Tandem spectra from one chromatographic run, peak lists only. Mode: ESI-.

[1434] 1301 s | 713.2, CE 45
713.2 100
669.2 30
700.9 27
250.8 24
235.4 24
250.3 22
269.4 21
100.8 21
279.8 21
232.9 20
102.8 20
172.0 20
177.5 19
133.7 18

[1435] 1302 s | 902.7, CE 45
335.4 100
369.5 92
126.5 84
150.5 83
784.2 82
583.6 79
150.7 78
152.6 78
366.1 77
373.5 76
557.6 75
122.4 73
128.7 70
113.5 68

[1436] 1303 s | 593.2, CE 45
593.2 100
171.0 38
107.1 23
213.1 23
273.9 22
109.9 22
125.9 22
167.1 22
309.7 20

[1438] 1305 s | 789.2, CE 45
789.2 100
199.7 14
104.1 14
496.2 14
201.2 13
353.5 13
242.2 13
278.6 12
228.3 12
153.9 12
602.3 12
332.3 12
179.9 12
558.9 12
236.0 11

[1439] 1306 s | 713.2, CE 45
713.2 100
669.2 46
188.0 27
452.6 24
123.0 24
101.1 23
246.6 23
331.7 23
104.1 23
120.7 22
247.7 22
181.0 21
418.5 20
132.4 20
123.6 19
160.4 18
116.4 18

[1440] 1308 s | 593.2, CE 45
593.2 100
284.2 32
231.7 29
178.8 27
224.6 27
108.9 26
422.1 26
132.0 24
448.4 24
170.4 23
103.2 22
497.7 22

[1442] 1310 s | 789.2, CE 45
789.2 100
152.2 16
413.3 14
144.6 13
247.7 13
527.7 13
150.6 12
161.4 12
116.5 12
228.8 12
495.8 12
217.5 12
124.2 12
109.2 12
144.6 12
144.5 12
141.7 12
186.9 12
630.3 11
614.4 11
293.6 11
147.8 10
149.1 9

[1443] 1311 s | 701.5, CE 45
699.5 100
423.0 95
547.2 93
589.8 92
300.9 89
314.7 87
375.8 86
169.3 83
148.4 82
160.2 82
383.9 82
539.4 80
301.2 78
317.0 78
163.9 78
241.8 77
311.7 77
202.8 76
330.7 75
248.0 73
530.0 72
109.7 72

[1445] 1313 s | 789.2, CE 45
789.2 100
242.9 13
121.8 13
206.9 12
176.4 12
156.1 12
151.0 12
261.9 11
193.4 11
296.0 11
252.2 11
651.3 11
114.6 10
558.2 10
782.1 10
107.8 10
390.5 10

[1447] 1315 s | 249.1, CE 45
143.9 100
129.3 91
109.1 80
195.4 79
226.1 78
100.3 76
107.8 76
115.9 76
152.5 75
104.0 73

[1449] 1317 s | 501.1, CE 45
501.1 100
211.0 31
124.5 26
288.3 25
261.5 25
199.5 25
243.0 24
284.4 24
357.4 24
345.7 23
195.5 23
251.6 22
409.6 22
147.2 21

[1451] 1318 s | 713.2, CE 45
713.2 100
669.2 57
273.0 27
314.7 26
111.0 26
151.2 25
441.6 25
189.3 25
145.6 25
157.4 24
121.6 24
108.0 21

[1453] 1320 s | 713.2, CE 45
713.2 100
669.2 25
389.7 20
129.1 19
109.4 19
103.4 18
227.5 18
148.6 18
484.8 18
258.6 17
662.4 17
177.0 17
410.6 17
186.2 17
350.0 17
239.0 16
185.2 16
119.0 16
360.2 15
180.6 15
469.9 15

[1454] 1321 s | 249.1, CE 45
203.2 100
246.4 91
123.9 88
125.0 84
106.9 72

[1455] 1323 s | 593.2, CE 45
593.2 100
221.0 28
129.9 27
263.9 27
204.0 26
353.7 26
315.9 26
400.1 26
126.5 25
107.7 25
222.4 24
285.6 24
101.9 21

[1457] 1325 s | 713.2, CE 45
713.2 100
669.2 39
119.1 27
681.7 27
121.9 26
407.2 25
256.0 25
473.0 24
242.4 24
405.2 24
420.6 24
559.0 23
305.1 23
227.5 22
110.0 21
708.1 21
175.4 20
221.9 20
182.9 20
239.6 20
354.8 19
354.7 18

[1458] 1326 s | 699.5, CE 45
564.9 100
214.1 97
699.5 97
154.6 96
253.6 91
222.3 90
118.0 90
273.5 89
322.6 89
103.9 88
525.3 87
319.5 87
177.5 86
232.4 85
150.6 84
351.0 83
169.4 82
153.9 80

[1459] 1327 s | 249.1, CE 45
170.4 100
127.1 94
193.3 85
232.4 83
219.7 80
105.4 79

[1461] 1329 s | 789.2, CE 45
789.2 100
145.1 14
178.2 14
314.0 13
339.1 13
410.0 13
127.5 13
112.2 12
435.7 12
255.4 11
304.1 11

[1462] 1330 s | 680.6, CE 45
680.6 100
383.3 27
257.0 18
101.0 18
402.7 18
252.7 17
587.2 17
225.4 16
475.6 16
115.2 16
668.2 16
433.0 15
121.6 15
205.2 15

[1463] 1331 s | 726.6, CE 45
680.6 100
179.5 44
121.5 42
132.8 42
601.8 40
662.6 39
239.3 39
137.9 38
142.2 38
392.8 38
154.1 38
334.6 37
112.3 37
173.3 37
110.2 37
580.8 36
224.7 36
269.5 35
276.4 34

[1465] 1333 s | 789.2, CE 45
789.2 100
169.6 21
132.7 19
148.8 18
157.8 17
425.0 16
723.4 16
153.2 16
667.4 16

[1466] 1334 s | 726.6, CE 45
680.6 100
188.2 57
319.0 49
168.0 48
134.0 48
403.0 48
114.1 46
277.7 46
200.7 46
303.8 45
153.8 44
253.5 44
113.7 44
142.8 44
156.0 43
578.9 42
136.7 41
137.6 41
118.8 39
227.2 39
143.0 38
358.1 36

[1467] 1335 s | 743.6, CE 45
249.7 100
235.0 95
326.8 87
187.6 87
274.3 84
268.9 82
122.5 79
154.3 79
179.3 77
164.0 77
357.6 77
228.1 76
354.4 76
101.6 73
129.1 73
101.5 72
108.7 70
256.9 69
104.4 66

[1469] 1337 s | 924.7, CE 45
609.9 100
598.1 96
765.4 92
148.2 91
293.2 91
157.7 89
901.8 88
408.7 84
180.6 82
121.3 81
318.3 81
558.0 78
114.8 77
924.8 74
105.3 74
109.9 74
509.6 70

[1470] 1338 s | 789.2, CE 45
789.2 100
568.3 12
132.9 11
270.1 11
239.7 11
107.0 11
116.5 10
146.6 10
161.2 10
578.2 10
108.9 10
111.3 10

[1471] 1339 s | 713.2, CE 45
713.2 100
669.2 39
670.2 31
345.5 29
159.6 28
131.9 27
214.1 27
340.1 27
337.6 26
198.6 25
329.1 24
114.6 24
107.6 24
118.2 24
215.5 24
413.2 23
472.9 23
223.1 23
278.2 23
197.6 22
112.4 22
497.6 22
134.8 22
160.6 21
204.1 20

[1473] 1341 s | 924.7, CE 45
878.7 100
293.3 42
279.2 39
108.8 39
258.0 35
101.8 32
352.5 32
399.5 31
293.0 31
120.6 30
262.7 30
108.4 30
196.2 30
253.1 29
241.1 29
105.7 29
695.7 28
135.0 28
620.6 28
617.7 28
248.3 27
260.0 27

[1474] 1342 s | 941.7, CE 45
303.6 100
135.9 98
317.8 91
442.9 88
121.7 85
110.6 84
233.4 82
509.2 81
168.2 80
413.5 80
646.3 78
566.4 78
297.1 77
223.7 76
429.4 76
147.0 75
259.5 74
349.0 73
304.0 71
108.1 69
691.2 68

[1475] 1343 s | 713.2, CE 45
713.2 100
669.2 48
226.7 31
670.2 30
104.4 29
231.9 27
135.0 27
610.7 27
288.8 26
146.3 25
207.9 25
253.6 25
690.0 25
181.1 25
131.4 24
316.6 24
523.5 23
617.1 23
480.2 23
121.3 23
311.3 23
496.1 22
131.4 22
125.7 22
105.9 22

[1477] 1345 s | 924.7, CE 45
878.7 100
279.5 73
131.5 64
123.8 59
889.1 58
279.2 58
208.7 57
179.7 56
355.1 56
121.1 55
634.1 54
524.0 52
178.9 51
166.5 50
227.7 50
104.9 44

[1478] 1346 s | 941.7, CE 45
707.5 100
485.3 95
328.3 90
763.0 89
459.6 87
343.3 84
519.2 82
129.9 79

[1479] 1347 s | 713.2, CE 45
713.2 100
238.8 24
170.2 24
154.5 23
560.9 23
170.5 23
124.0 23
169.0 23
359.4 22
449.5 22
286.1 21
264.0 21
123.9 20
175.8 20
486.1 19
226.7 19
297.1 19
124.7 18

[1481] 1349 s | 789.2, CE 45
789.2 100
119.5 14
398.5 13
158.4 13
201.7 13
748.7 13
548.0 13
357.4 12
771.0 12
704.9 12
476.2 12
156.3 12
227.0 12
141.8 11
193.4 11
170.2 11
120.0 11
122.3 11
153.2 11

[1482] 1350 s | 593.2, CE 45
593.2 100
139.2 44
111.8 36
134.8 36
269.7 35
175.8 35
208.8 35
129.4 34
184.9 33
236.1 33
116.7 31

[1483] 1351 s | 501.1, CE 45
501.1 100
107.2 28
126.6 26
356.2 25
147.0 23
184.2 22
248.8 22
130.3 22
167.1 22
157.4 20
288.0 20
347.2 20
274.0 19

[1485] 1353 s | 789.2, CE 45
789.2 100
416.6 14
397.7 13
183.2 12
427.8 12
197.2 12
242.9 12
400.8 11
266.2 11
763.0 11
527.2 10

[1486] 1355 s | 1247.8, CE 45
279.2 100
1129.3 44
1122.3 32
365.1 30
155.8 30
220.4 30
679.6 29
990.7 28
1168.5 28
1035.0 28
437.1 27
480.9 27
954.8 27
859.6 27
211.6 26
120.9 26
177.0 26
679.1 25
393.5 24
231.9 23

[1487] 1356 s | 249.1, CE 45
111.1 100
189.4 86
121.1 85
186.3 84
110.5 80

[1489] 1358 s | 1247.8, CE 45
279.2 100
1129.4 93
695.0 56
372.8 53
729.3 51
570.1 49
165.8 49
155.1 49
521.6 47
520.8 47
156.3 47
567.3 46
112.6 45
745.4 44
196.4 44
135.7 44
318.7 42

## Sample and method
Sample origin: Hevea confusa
MS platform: Thermo LTQ XL
Preparation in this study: Latex extracted with chloroform then methanol, with LPC 18:1-d7 internal standard. UltiMate 3000 with C18 column, LTQ Orbitrap XL, positive and negative modes. MS-DIAL processing.
Material: latex
Method: negative mode, reversed phase C18
This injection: sample source: Latex; chromatography: Reversed phase; CERI L-column3 C18 Metal-Free column (100 x 2mm, 2µm)
Data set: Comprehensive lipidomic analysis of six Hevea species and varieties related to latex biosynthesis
